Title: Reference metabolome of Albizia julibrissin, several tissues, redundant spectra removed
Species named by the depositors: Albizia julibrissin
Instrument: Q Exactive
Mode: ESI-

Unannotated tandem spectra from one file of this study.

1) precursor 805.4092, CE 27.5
50-100%: 805.405,80.964,291.197
15-50%: 225.007,94.980,79.956,164.986
0-15%: 61.987,277.217,71.013,152.985,134.975,78.985,211.133,148.991,85.028,122.975,101.023

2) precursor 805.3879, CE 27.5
50-100%: 96.959,183.138
15-50%: 657.349,211.134
0-15%: 71.013,687.360,59.013,209.118,101.023,89.023,165.128,241.144,85.028,697.343,275.148,658.354,78.958,213.149

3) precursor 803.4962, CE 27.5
50-100%: 289.181,277.217
0-15%: 253.093,290.184,109.065,59.013,278.220,307.192,71.013,80.964,101.023,195.139,245.191,525.270,111.044,71.049

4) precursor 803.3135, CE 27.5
50-100%: 359.150
15-50%: 599.250,190.063,205.087
0-15%: 175.039,191.071,389.161,208.074,180.042,193.050,360.153,189.055,194.058,207.066,431.170,163.039,344.126,121.029

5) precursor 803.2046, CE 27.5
50-100%: 465.104,108.021,152.011
15-50%: 153.019,109.029,803.201,627.157,167.034
0-15%: 59.013,71.013,311.078,297.062,134.036,85.028,123.044,125.024,466.109,315.074

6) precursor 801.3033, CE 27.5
50-100%: 397.136,241.144,211.133,639.288,59.013
15-50%: 71.012,415.145,89.023,101.023,87.008,213.149,85.028,609.276,253.144,113.023
0-15%: 191.054,183.139,640.291

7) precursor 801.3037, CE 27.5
50-100%: 211.133,241.144,397.135,639.287,59.013,71.013,415.146
15-50%: 89.023,101.023,213.149,609.276,87.008,113.023,253.145
0-15%: 85.028,119.034,259.133,640.289

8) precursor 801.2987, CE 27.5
50-100%: 801.290,339.051
15-50%: 655.240,59.013,189.019,71.013,80.964,121.028,89.023,300.028,654.231
0-15%: 85.028,315.146,101.023,311.056,211.133,627.210,271.025

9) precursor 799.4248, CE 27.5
50-100%: 799.424,78.958
15-50%: 201.113,209.118,255.233,241.011
0-15%: 96.968,152.995,80.964,781.411,709.380,223.001,127.112,225.006,83.049,227.128,125.096,94.980

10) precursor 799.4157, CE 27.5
50-100%: 80.964,709.384
15-50%: 799.420,225.007,79.956,94.980,781.402
0-15%: 164.985,211.133,710.387,71.012,152.985,78.985,134.975,148.991,277.217,255.232,78.958

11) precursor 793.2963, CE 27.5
50-100%: 116.927
0-15%: 99.925,117.018,117.928,73.028,116.971

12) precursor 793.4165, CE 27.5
50-100%: 209.117,293.212
15-50%: 201.113,253.093,61.987,227.128,309.207,211.133,59.013
0-15%: 87.008,78.958,71.012,101.024,765.688,649.655,660.668,85.029,422.238
